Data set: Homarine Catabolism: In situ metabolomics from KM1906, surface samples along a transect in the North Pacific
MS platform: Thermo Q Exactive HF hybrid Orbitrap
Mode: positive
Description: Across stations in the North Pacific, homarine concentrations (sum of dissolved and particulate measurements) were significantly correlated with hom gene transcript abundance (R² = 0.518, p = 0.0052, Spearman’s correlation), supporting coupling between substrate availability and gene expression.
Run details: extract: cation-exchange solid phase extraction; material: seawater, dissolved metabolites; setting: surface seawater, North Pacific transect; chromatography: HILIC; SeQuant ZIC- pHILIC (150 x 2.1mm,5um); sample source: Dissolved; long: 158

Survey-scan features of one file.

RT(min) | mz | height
12.79 | 198.950 | 1.8e4
12.80 | 220.932 | 1.5e4
12.82 | 356.881 | 6.9e4
12.82 | 298.909 | 2.0e4
12.82 | 208.127 | 1.8e4
12.82 | 380.858 | 1.8e4
12.83 | 212.056 | 3.0e4
12.83 | 314.886 | 2.1e4
12.83 | 202.933 | 2.0e4
12.83 | 438.829 | 1.7e4
12.83 | 322.867 | 1.7e4
12.83 | 381.297 | 1.5e4
12.83 | 476.891 | 1.5e4
12.83 | 366.373 | 1.5e4
12.87 | 300.885 | 6.6e4
12.87 | 353.906 | 2.2e4
12.87 | 300.977 | 2.2e4
12.88 | 556.843 | 2.6e4
12.88 | 169.122 | 1.7e4
12.88 | 143.107 | 1.5e4
12.90 | 168.946 | 1.0e5
12.90 | 78.956 | 4.1e4
12.90 | 296.918 | 2.6e4
12.90 | 357.880 | 1.7e4
12.91 | 275.928 | 3.5e4
12.93 | 240.918 | 5.4e4
12.93 | 338.870 | 2.9e4
12.96 | 107.967 | 3.1e4
12.96 | 280.900 | 3.1e4
12.96 | 299.943 | 2.2e4
12.96 | 375.887 | 2.0e4
12.96 | 352.909 | 1.9e4
12.96 | 166.050 | 1.7e4
12.98 | 378.862 | 3.9e4
12.98 | 393.958 | 1.6e4
12.98 | 318.897 | 1.6e4
13.03 | 482.837 | 2.2e4
13.04 | 381.880 | 1.5e4
13.06 | 258.916 | 1.7e4
13.07 | 144.928 | 1.0e5
13.07 | 234.918 | 8.9e4
13.07 | 315.921 | 3.5e4
13.07 | 60.058 | 3.4e4
13.07 | 169.122 | 1.6e4
13.09 | 120.056 | 5.1e4
13.09 | 106.066 | 2.0e4
13.09 | 135.067 | 1.7e4
13.09 | 109.076 | 1.6e4
13.09 | 84.045 | 1.5e4
13.10 | 96.056 | 5.1e4
13.10 | 85.051 | 4.2e4
13.10 | 123.055 | 3.6e4
13.10 | 107.061 | 2.8e4
13.10 | 86.097 | 2.7e4
13.10 | 76.076 | 2.0e4
13.10 | 316.955 | 1.9e4
13.10 | 314.147 | 1.7e4
13.10 | 333.056 | 1.7e4
13.10 | 334.090 | 1.7e4
13.10 | 304.937 | 1.7e4
13.10 | 144.081 | 1.6e4
13.12 | 159.022 | 2.6e4
13.12 | 113.046 | 2.0e4
13.12 | 302.882 | 1.9e4
13.12 | 70.041 | 1.9e4
13.12 | 213.077 | 1.7e4
13.12 | 186.953 | 1.7e4
13.12 | 358.877 | 1.7e4
13.12 | 128.107 | 1.7e4
13.13 | 478.866 | 5.2e4
13.13 | 97.051 | 2.2e4
13.13 | 72.045 | 1.8e4
13.15 | 77.039 | 2.9e4
13.16 | 89.060 | 1.9e4
13.16 | 416.862 | 1.5e4
13.18 | 73.040 | 2.0e4
13.18 | 460.854 | 1.8e4
13.18 | 212.033 | 1.6e4
13.18 | 73.065 | 1.5e4
13.20 | 115.076 | 1.6e4
13.20 | 620.781 | 1.6e4
13.21 | 315.301 | 1.7e4
13.21 | 140.107 | 1.6e4
13.23 | 101.060 | 1.8e4
13.23 | 227.258 | 1.7e4
13.24 | 212.936 | 1.5e4
13.26 | 66.035 | 1.7e4
13.26 | 188.128 | 1.6e4
13.27 | 129.957 | 2.0e4
13.27 | 375.116 | 1.7e4
13.27 | 318.897 | 1.6e4
13.27 | 358.201 | 1.5e4
13.29 | 191.988 | 2.7e4
13.29 | 163.033 | 1.6e4
13.31 | 125.071 | 1.0e5
13.31 | 60.058 | 3.9e4
13.31 | 124.042 | 2.0e4
13.31 | 198.965 | 1.6e4
13.32 | 156.077 | 1.6e4
13.34 | 125.038 | 3.8e4
13.34 | 226.936 | 1.5e4
13.35 | 382.877 | 5.3e4
13.35 | 77.039 | 2.8e4
13.38 | 227.261 | 1.8e4
13.41 | 398.913 | 2.1e4
13.41 | 210.196 | 2.0e4
13.45 | 112.095 | 1.8e4
13.46 | 222.964 | 4.0e4
13.46 | 402.884 | 3.7e4
13.46 | 475.894 | 2.4e4
13.46 | 457.880 | 2.4e4
13.46 | 353.936 | 1.6e4
13.46 | 274.937 | 1.6e4
13.48 | 203.956 | 7.0e4
13.48 | 200.982 | 5.1e4
13.48 | 357.099 | 2.2e4
13.48 | 344.892 | 2.0e4
13.48 | 473.897 | 1.9e4
13.48 | 244.947 | 1.9e4
13.48 | 218.009 | 1.8e4
13.49 | 136.950 | 4.3e4
13.49 | 268.893 | 3.9e4
13.49 | 140.107 | 1.5e4
13.52 | 401.887 | 5.1e4
13.52 | 479.864 | 2.9e4
13.54 | 128.082 | 1.6e4
13.56 | 304.248 | 1.6e4
13.57 | 323.910 | 1.8e4
13.57 | 363.002 | 1.6e4
13.57 | 362.929 | 1.6e4
13.57 | 351.938 | 1.5e4
13.59 | 321.914 | 2.2e4
13.59 | 244.933 | 1.8e4
13.59 | 369.135 | 1.5e4
13.60 | 502.881 | 1.8e4
13.62 | 274.910 | 3.1e4
13.62 | 383.877 | 1.8e4
13.62 | 227.263 | 1.5e4
13.63 | 474.894 | 6.9e4
13.65 | 322.910 | 7.8e4
13.65 | 422.870 | 4.0e4
13.66 | 399.891 | 4.9e4
13.66 | 469.938 | 4.1e4
13.66 | 186.944 | 4.1e4
13.66 | 220.925 | 3.4e4
13.66 | 304.900 | 3.2e4
13.66 | 77.039 | 2.9e4
13.66 | 506.853 | 1.7e4
13.66 | 140.126 | 1.6e4
13.70 | 391.961 | 8.5e4
13.70 | 120.972 | 3.9e4
13.70 | 279.903 | 2.7e4
13.70 | 552.871 | 2.5e4
13.70 | 71.050 | 1.9e4
13.70 | 159.065 | 1.8e4
13.70 | 404.859 | 1.7e4
13.71 | 230.248 | 2.0e4
13.73 | 476.892 | 1.5e4
13.77 | 440.906 | 1.8e4
13.79 | 375.938 | 1.8e4
13.81 | 125.096 | 1.8e4
13.82 | 60.058 | 3.5e4
13.82 | 141.074 | 1.7e4
13.84 | 151.097 | 1.5e4
13.88 | 239.128 | 1.8e4
13.90 | 524.904 | 3.8e4
13.90 | 602.881 | 2.7e4
13.90 | 390.964 | 2.4e4
13.92 | 268.947 | 9.3e4
13.92 | 286.957 | 4.5e4
13.92 | 414.930 | 1.8e4
13.93 | 308.939 | 4.5e4
13.93 | 270.041 | 4.0e4
13.93 | 364.935 | 2.2e4
13.93 | 392.960 | 2.1e4
13.93 | 642.874 | 1.9e4
13.95 | 262.939 | 2.7e4
13.96 | 470.941 | 7.0e4
13.96 | 309.973 | 3.8e4
13.96 | 542.915 | 3.3e4
13.96 | 448.959 | 2.1e4
13.96 | 348.050 | 1.9e4
13.96 | 211.097 | 1.9e4
13.98 | 364.028 | 4.2e4
13.98 | 387.939 | 3.1e4
13.98 | 321.967 | 3.1e4
13.98 | 420.930 | 1.7e4
13.99 | 318.939 | 3.8e4
13.99 | 465.985 | 2.9e4
13.99 | 101.079 | 1.7e4
13.99 | 357.099 | 1.7e4
14.01 | 248.961 | 1.7e4
14.03 | 395.920 | 3.1e4
14.03 | 288.995 | 2.8e4
14.03 | 362.994 | 2.1e4
14.03 | 194.988 | 1.5e4
14.04 | 313.983 | 2.2e4
14.04 | 314.147 | 1.6e4
14.04 | 98.061 | 1.5e4
14.06 | 124.041 | 2.3e4
14.06 | 261.143 | 1.5e4
14.07 | 107.061 | 2.1e4
14.09 | 117.139 | 1.7e4
14.09 | 174.113 | 1.5e4
14.09 | 278.995 | 1.5e4
14.10 | 456.883 | 2.4e4
14.10 | 164.930 | 2.3e4
14.10 | 404.859 | 1.7e4
14.10 | 383.877 | 1.6e4
14.12 | 142.948 | 3.6e4
14.12 | 358.202 | 1.5e4
14.13 | 105.074 | 4.4e4
14.13 | 344.892 | 1.7e4
14.13 | 183.102 | 1.5e4
14.15 | 277.098 | 2.0e4
14.15 | 165.068 | 1.8e4
14.15 | 230.916 | 1.8e4
14.15 | 88.087 | 1.6e4
14.17 | 196.941 | 2.7e4
14.17 | 435.951 | 1.5e4
14.18 | 262.913 | 1.5e4
14.20 | 156.949 | 8.2e4
14.20 | 125.082 | 2.0e4
14.20 | 178.123 | 1.8e4
14.20 | 362.928 | 1.6e4
14.20 | 227.264 | 1.6e4
14.21 | 77.039 | 3.4e4
14.21 | 232.985 | 2.9e4
14.21 | 231.951 | 1.6e4
14.23 | 134.967 | 8.9e4
14.23 | 520.838 | 2.1e4
14.23 | 175.054 | 1.5e4
14.24 | 276.898 | 3.5e4
14.24 | 153.077 | 1.7e4
14.24 | 217.007 | 1.7e4
14.26 | 498.855 | 4.0e4
14.26 | 180.895 | 3.8e4
14.26 | 300.928 | 3.1e4
14.26 | 338.886 | 2.5e4
14.26 | 66.035 | 1.6e4
14.26 | 89.060 | 1.6e4
14.26 | 254.916 | 1.5e4
14.27 | 420.878 | 3.5e4
14.27 | 289.925 | 1.9e4
14.27 | 442.860 | 1.9e4
14.27 | 166.916 | 1.9e4
14.27 | 238.889 | 1.6e4
14.29 | 260.001 | 9.4e4
14.29 | 284.870 | 8.2e4
14.29 | 204.913 | 5.4e4
14.29 | 239.923 | 4.5e4
14.29 | 378.905 | 3.7e4
14.29 | 224.979 | 3.1e4
14.29 | 205.947 | 2.6e4
14.29 | 306.852 | 2.3e4
14.29 | 342.900 | 2.2e4
14.29 | 618.804 | 2.0e4
14.29 | 199.930 | 1.8e4
14.29 | 576.833 | 1.6e4
14.29 | 540.827 | 1.5e4
14.31 | 240.956 | 7.2e4
14.31 | 184.949 | 3.5e4
14.31 | 404.819 | 2.8e4
14.31 | 520.356 | 2.4e4
14.31 | 202.997 | 2.0e4
14.31 | 223.945 | 2.0e4
14.32 | 220.916 | 1.0e5
14.32 | 285.964 | 7.2e4
14.32 | 340.865 | 5.9e4
14.32 | 338.924 | 4.4e4
14.32 | 297.897 | 4.0e4
14.32 | 417.847 | 3.6e4
14.32 | 144.934 | 3.1e4
14.32 | 497.832 | 2.6e4
14.32 | 373.950 | 2.6e4
14.32 | 261.943 | 2.3e4
14.32 | 319.880 | 1.9e4
14.32 | 354.051 | 1.8e4
14.32 | 354.026 | 1.7e4
14.32 | 384.833 | 1.6e4
14.32 | 158.118 | 1.6e4
14.32 | 455.859 | 1.6e4
14.34 | 240.906 | 6.7e4
14.34 | 166.015 | 6.6e4
14.34 | 405.913 | 5.0e4
14.34 | 377.882 | 4.6e4
14.34 | 264.884 | 4.5e4
14.34 | 278.862 | 4.4e4
14.34 | 333.969 | 2.6e4
14.34 | 502.787 | 2.2e4
14.34 | 330.954 | 1.8e4
14.34 | 335.910 | 1.7e4
14.34 | 243.992 | 1.6e4
14.34 | 111.081 | 1.6e4
14.35 | 292.942 | 5.1e4
14.35 | 179.010 | 4.9e4
14.35 | 492.876 | 4.8e4
14.35 | 412.891 | 2.8e4
14.35 | 371.865 | 2.0e4
14.35 | 355.900 | 1.5e4
14.35 | 198.934 | 1.5e4
14.37 | 372.927 | 7.5e4
14.37 | 487.921 | 6.6e4
14.37 | 450.904 | 2.3e4
14.37 | 470.881 | 1.9e4
14.37 | 612.825 | 1.9e4
14.37 | 727.820 | 1.8e4
14.37 | 680.892 | 1.5e4
14.38 | 77.039 | 3.4e4
14.38 | 722.864 | 3.2e4
14.38 | 604.911 | 2.1e4
14.38 | 489.916 | 1.9e4
14.40 | 717.909 | 5.1e4
14.40 | 366.910 | 3.7e4
14.40 | 481.904 | 3.7e4
14.40 | 445.949 | 2.5e4
14.40 | 176.962 | 1.6e4
14.40 | 402.867 | 1.5e4
14.41 | 602.915 | 6.8e4
14.41 | 223.977 | 6.6e4
14.41 | 832.902 | 2.1e4
14.41 | 719.905 | 1.8e4
14.43 | 161.059 | 2.3e4
14.43 | 227.261 | 1.7e4
14.43 | 366.373 | 1.7e4
14.45 | 595.000 | 4.2e4
14.45 | 250.018 | 3.4e4
14.45 | 254.973 | 2.9e4
14.45 | 596.898 | 2.8e4
14.45 | 711.892 | 2.5e4
14.45 | 241.003 | 2.2e4
14.45 | 575.977 | 2.0e4
14.45 | 767.972 | 1.9e4
14.45 | 325.999 | 1.8e4
14.45 | 343.154 | 1.5e4
14.46 | 230.995 | 9.9e4
14.46 | 827.947 | 4.5e4
14.46 | 97.085 | 1.6e4
14.46 | 354.994 | 1.6e4
14.48 | 822.991 | 4.7e4
14.48 | 135.024 | 2.9e4
14.48 | 765.495 | 2.2e4
14.48 | 465.926 | 2.0e4
14.48 | 369.967 | 1.6e4
14.48 | 116.053 | 1.5e4
14.49 | 251.991 | 6.3e4
14.49 | 599.955 | 3.1e4
14.49 | 480.006 | 2.5e4
14.49 | 407.936 | 2.0e4
14.49 | 825.469 | 2.0e4
14.49 | 710.475 | 1.9e4
14.49 | 211.005 | 1.5e4
14.49 | 340.348 | 1.5e4
14.51 | 712.953 | 9.4e4
14.51 | 440.993 | 2.2e4
14.51 | 350.944 | 1.6e4
14.51 | 670.981 | 1.5e4
14.53 | 365.011 | 2.6e4
14.53 | 113.060 | 1.5e4
14.54 | 484.961 | 2.3e4
14.54 | 284.295 | 1.7e4
14.54 | 594.003 | 1.6e4
14.54 | 695.914 | 1.6e4
14.56 | 601.853 | 2.6e4
14.56 | 716.847 | 2.2e4
14.56 | 153.957 | 1.7e4
14.56 | 560.942 | 1.6e4
14.56 | 166.050 | 1.6e4
14.58 | 235.951 | 6.1e4
14.58 | 486.859 | 3.3e4
14.58 | 281.008 | 2.4e4
14.58 | 675.937 | 2.0e4
14.58 | 178.123 | 1.8e4
14.59 | 151.097 | 1.5e4
14.61 | 259.929 | 1.9e4
14.62 | 377.882 | 4.7e4
14.62 | 607.870 | 4.0e4
14.62 | 405.913 | 2.9e4
14.62 | 417.847 | 2.7e4
14.62 | 497.832 | 2.7e4
14.62 | 612.825 | 2.6e4
14.62 | 491.815 | 1.9e4
14.62 | 124.041 | 1.9e4
14.62 | 303.914 | 1.7e4
14.64 | 128.954 | 7.5e4
14.64 | 285.964 | 6.1e4
14.64 | 218.975 | 6.0e4
14.64 | 278.862 | 4.5e4
14.64 | 264.884 | 3.8e4
14.64 | 460.815 | 3.4e4
14.64 | 502.787 | 2.9e4
14.64 | 401.870 | 2.1e4
14.64 | 251.985 | 1.9e4
14.64 | 455.860 | 1.8e4
14.64 | 289.248 | 1.6e4
14.66 | 340.865 | 6.2e4
14.66 | 297.898 | 4.7e4
14.66 | 158.913 | 3.6e4
14.66 | 338.924 | 3.5e4
14.66 | 144.934 | 3.2e4
